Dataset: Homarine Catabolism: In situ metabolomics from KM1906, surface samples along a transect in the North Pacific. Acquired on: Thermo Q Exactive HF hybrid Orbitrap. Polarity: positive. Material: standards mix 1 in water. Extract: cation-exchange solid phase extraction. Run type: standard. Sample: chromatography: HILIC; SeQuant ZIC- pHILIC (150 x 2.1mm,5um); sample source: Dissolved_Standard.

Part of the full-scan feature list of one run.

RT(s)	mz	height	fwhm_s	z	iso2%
520	341.174	2.0e5	14	-	-
521	83.061	8.8e5	17	-	-
521	194.085	5.6e5	117	-	-
521	339.093	1.8e5	21	-	-
522	119.069	1.6e5	75	-	-
523	75.056	2.7e5	52	-	-
524	130.086	5.4e7	19	1	-
524	212.095	5.9e6	238	1	-
524	114.092	4.8e5	7	-	-
524	88.076	4.3e5	13	-	-
524	380.067	2.5e5	18	-	-
524	116.107	2.2e5	124	-	-
524	131.084	1.9e5	17	-	-
524	84.081	8.6e6	19	1	-
525	118.065	1.6e6	201	-	-
526	91.055	5.8e5	23	-	-
527	136.076	2.1e6	19	-	-
528	182.081	7.1e6	19	1	-
528	165.055	1.6e6	17	1	-
528	123.044	9.0e5	19	1	-
528	119.049	5.7e5	9	1	-
532	147.044	4.5e5	20	-	-
532	226.045	2.3e5	17	1	-
533	95.050	3.6e5	22	-	-
533	137.079	2.0e5	18	-	-
533	106.087	2.4e5	113	-	-
538	117.068	1.3e5	7	-	-
539	100.113	1.7e5	825	-	-
542	233.087	1.5e5	23	-	-
543	366.052	2.5e5	22	-	-
544	116.071	4.1e7	20	1	-
544	70.066	4.5e6	20	1	-
544	227.079	5.4e5	21	1	-
544	117.068	1.8e5	8	-	-
545	157.097	1.6e5	20	-	-
546	83.061	8.9e5	13	-	-
547	211.105	6.8e6	21	1	1
547	88.076	4.5e5	208	-	-
547	117.068	1.4e5	8	-	-
547	383.248	1.3e5	15	-	-
548	126.092	1.8e6	18	1	-
548	195.132	7.0e5	22	-	-
548	60.045	5.0e5	9	-	-
548	377.240	3.2e5	13	1	-
548	143.118	2.8e5	18	-	-
548	102.055	1.4e5	22	-	-
549	189.123	4.6e7	18	1	1
549	399.222	3.2e5	16	-	-
550	166.053	1.1e7	19	-	-
550	309.058	5.4e6	15	-	-
550	149.027	1.3e6	18	1	-
550	311.053	4.8e5	15	1	-
550	376.152	1.8e5	13	-	-
550	125.071	1.7e5	227	-	-
550	204.009	1.4e5	17	-	-
551	61.040	4.0e5	49	-	-
551	190.121	3.3e5	18	-	-
551	74.024	1.8e5	18	-	-
551	263.052	1.3e5	14	-	-
552	188.035	2.2e6	22	-	-
552	167.057	6.9e5	17	-	-
552	310.061	6.2e5	15	1	-
552	124.087	5.2e5	9	-	-
553	210.017	2.2e5	20	-	-
554	331.040	5.0e5	16	1	-
554	168.049	4.9e5	19	-	-
554	172.062	3.8e5	23	1	-
554	315.066	1.5e5	15	-	-
554	75.027	1.3e5	18	-	-
560	86.061	4.6e5	80	1	-
561	232.155	3.9e5	4	-	-
569	181.008	1.9e5	17	-	-
571	86.061	5.2e5	13	-	-
574	105.074	2.0e5	45	-	-
576	596.217	5.0e5	21	1	-
576	86.061	4.6e5	4	-	-
576	388.128	1.4e5	21	-	-
579	88.022	1.4e5	22	-	-
581	124.087	4.9e5	28	-	-
582	75.056	2.7e5	89	-	-
582	62.983	1.5e5	67	-	-
583	136.062	4.7e5	26	-	-
583	429.093	2.0e5	19	1	-
583	158.154	1.7e5	547	-	-
584	385.129	2.2e7	22	1	4
584	407.111	1.5e6	20	1	-
584	391.137	3.0e5	23	-	-
584	103.956	1.7e5	147	-	-
585	162.113	4.2e7	17	1	-
585	83.061	1.0e6	48	-	-
586	124.087	4.2e5	17	-	-
586	163.110	1.7e5	15	-	-
587	102.092	2.9e5	56	-	-
587	250.051	1.4e5	29	-	-
588	164.116	2.3e5	14	-	-
590	62.061	9.7e5	216	-	-
591	60.045	5.4e5	53	-	-
593	87.045	4.8e5	16	-	-
593	187.042	1.4e5	23	-	-
594	146.118	8.8e7	17	1	-
594	102.055	5.0e5	7	-	-
594	147.115	3.3e5	17	-	-
594	203.015	2.7e5	21	-	-
594	148.056	1.3e5	19	-	-
595	144.102	3.2e6	17	1	-
595	234.077	7.1e5	59	-	-
595	194.118	2.5e5	227	1	-
595	105.074	2.0e5	55	-	-
596	74.061	6.4e5	15	-	-
599	120.066	3.8e6	20	1	-
599	102.055	4.8e5	13	-	-
601	164.029	2.3e5	21	-	-
602	83.061	8.9e5	48	-	-
607	232.155	9.0e5	4	-	-
607	204.123	5.3e5	4	-	-
607	124.087	4.3e5	7	-	-
607	72.082	3.4e5	20	-	-
607	218.139	3.0e5	4	-	-
607	91.055	1.5e5	60	-	-
610	126.055	1.6e5	10	-	-
612	186.095	5.1e5	19	-	-
612	60.045	4.5e5	7	-	-
612	112.980	1.6e5	36	-	-
613	202.069	4.0e6	20	1	1
613	243.095	2.7e5	21	1	-
614	162.076	4.6e6	22	1	-
614	180.087	4.2e6	22	1	1
614	227.122	3.3e5	19	-	-
614	365.175	1.4e5	14	-	-
615	144.066	4.0e5	25	-	-
617	128.954	5.0e5	36	-	-
617	62.983	1.3e5	80	-	-
618	126.055	1.4e5	15	-	-
618	96.045	1.4e5	34	-	-
619	258.116	2.1e5	19	1	-
620	274.090	8.6e5	22	-	-
620	86.061	3.8e5	4	-	-
625	254.112	1.3e5	22	-	-
628	252.108	8.6e6	23	1	-
628	234.097	1.6e6	20	1	-
629	72.082	3.6e5	10	-	-
631	60.045	4.7e5	17	-	-
633	250.988	2.4e6	396	-	-
633	264.046	2.8e5	22	1	-
633	265.004	1.6e5	140	-	-
633	248.072	1.4e5	21	-	-
633	132.077	1.3e5	90	-	-
634	258.110	6.2e5	14	1	-
635	72.082	3.4e5	141	-	-
635	258.038	2.5e5	17	-	-
636	220.082	1.1e7	18	1	1
636	242.064	3.2e6	19	1	-
636	328.091	1.6e5	13	-	-
637	290.135	8.6e6	17	1	2
637	226.090	3.5e5	21	-	-
637	106.087	1.5e5	141	-	-
638	309.041	2.1e5	186	-	-
639	312.117	2.6e6	17	1	-
639	296.143	4.2e5	19	-	-
639	334.099	2.4e5	20	1	-
639	318.125	1.5e5	19	-	-
640	112.051	3.0e5	61	-	-
643	124.087	4.2e5	35	-	-
644	132.066	2.2e7	20	1	-
644	86.061	2.2e6	23	1	-
644	114.055	4.0e5	23	1	-
645	90.056	2.4e6	34	-	-
645	68.050	2.5e5	20	-	-
646	60.065	3.2e5	115	-	-
648	146.980	1.8e6	4	-	-
651	133.074	1.9e5	4	-	-
651	177.025	1.7e5	22	-	-
653	155.043	1.3e6	26	-	-
653	139.069	2.4e5	21	-	-
654	91.055	1.3e5	284	-	-
654	85.048	1.3e5	16	-	-
655	153.085	1.8e5	22	-	-
655	161.051	1.3e5	21	-	-
656	171.077	3.4e5	19	-	-
656	87.056	2.1e5	24	-	-
657	133.061	1.9e6	28	1	-
657	169.059	9.7e5	23	-	-
657	74.061	8.6e5	27	-	-
657	101.071	2.3e5	27	-	-
658	84.045	2.0e6	22	-	-
658	114.092	5.3e5	184	-	-
658	268.015	2.0e5	190	-	-
659	147.077	1.5e7	25	1	-
659	130.050	8.6e6	24	-	-
659	120.066	7.8e6	25	1	-
659	252.078	1.8e6	17	1	6
659	236.104	2.5e5	15	-	-
659	89.108	1.5e5	170	-	-
660	268.052	3.0e5	16	-	-
660	457.169	2.9e5	15	1	-
660	363.089	2.9e5	42	-	-
660	231.094	1.4e5	17	-	-
660	132.077	8.8e7	17	1	-
660	133.080	3.9e6	16	1	-
660	104.107	6.8e5	5	-	-
